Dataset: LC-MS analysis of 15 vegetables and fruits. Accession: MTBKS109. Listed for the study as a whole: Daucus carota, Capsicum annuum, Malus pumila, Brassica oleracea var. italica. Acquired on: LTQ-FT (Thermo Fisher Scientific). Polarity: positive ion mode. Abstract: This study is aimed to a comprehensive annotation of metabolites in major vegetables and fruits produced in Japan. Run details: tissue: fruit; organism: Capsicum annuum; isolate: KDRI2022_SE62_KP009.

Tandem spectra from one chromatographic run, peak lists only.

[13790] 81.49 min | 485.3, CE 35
strong (>30%): 165.1 318.9 323.1 335.1 339.0 341.3 351.0 359.2 367.3 407.4 421.5 439.3 443.7 448.7 462.4 467.3
medium (5-30%): 173.1 209.2 231.0 358.3 422.5 468.4

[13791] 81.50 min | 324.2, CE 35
strong (>30%): 268.2

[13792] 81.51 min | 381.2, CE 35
strong (>30%): 363.3
medium (5-30%): 308.4
weak (<5%): 364.3 372.3

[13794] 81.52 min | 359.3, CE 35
strong (>30%): 341.2
medium (5-30%): 251.3 265.3 323.1 340.5
weak (<5%): 247.3

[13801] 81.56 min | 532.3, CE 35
strong (>30%): 352.4 353.2 360.3 497.1 514.2 515.1 522.8
medium (5-30%): 207.2 238.9 267.1 282.4 293.3 307.9 351.2 381.4 413.4 420.6 473.3 483.6 487.4 515.9 532.4

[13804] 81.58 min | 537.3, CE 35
strong (>30%): 203.0 259.0 375.4 518.9
medium (5-30%): 185.0 280.8 281.5 321.1 329.2 350.3 387.4 394.0 397.1 419.2 426.6 450.3 477.4 479.7 481.2 491.0 492.4 529.0

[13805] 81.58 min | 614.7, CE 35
strong (>30%): 526.9 573.4 595.8 596.5 597.6
medium (5-30%): 196.3 209.0 301.1 326.5 346.6 366.2 380.7 416.2 451.3 482.2 483.4 486.5 509.5 568.2 572.2 578.2 582.2

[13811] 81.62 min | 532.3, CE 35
strong (>30%): 282.4 308.0 383.5 427.4 447.1 494.5 497.2 500.7 510.1 514.4
medium (5-30%): 189.2 272.4 293.7 321.9 327.0 335.4 398.1 441.4 444.2 472.2 483.9 486.4

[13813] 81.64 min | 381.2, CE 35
strong (>30%): 363.3
medium (5-30%): 308.3
weak (<5%): 291.2

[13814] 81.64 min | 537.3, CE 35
strong (>30%): 203.0 259.1 501.2 518.9
medium (5-30%): 281.1 282.3 301.6 365.9 393.5 403.3 417.4 445.0 463.1 470.4 475.3 478.5 484.6 496.6 505.2 507.4 519.6 520.4

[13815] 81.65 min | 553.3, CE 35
strong (>30%): 535.4
medium (5-30%): 242.9 293.1 301.6 326.2 334.4 337.2 365.7 391.3 395.4 397.4 413.3 434.1 451.4 452.3 491.5 494.5 504.6 507.4 517.3 532.1 534.6

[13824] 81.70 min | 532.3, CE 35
strong (>30%): 282.3 333.1 341.2 497.0 514.1 515.0
medium (5-30%): 232.2 308.2 315.3 323.2 352.7 353.4 360.4 405.1 418.4 432.3 446.4 461.9 484.3 487.2 488.7 502.6
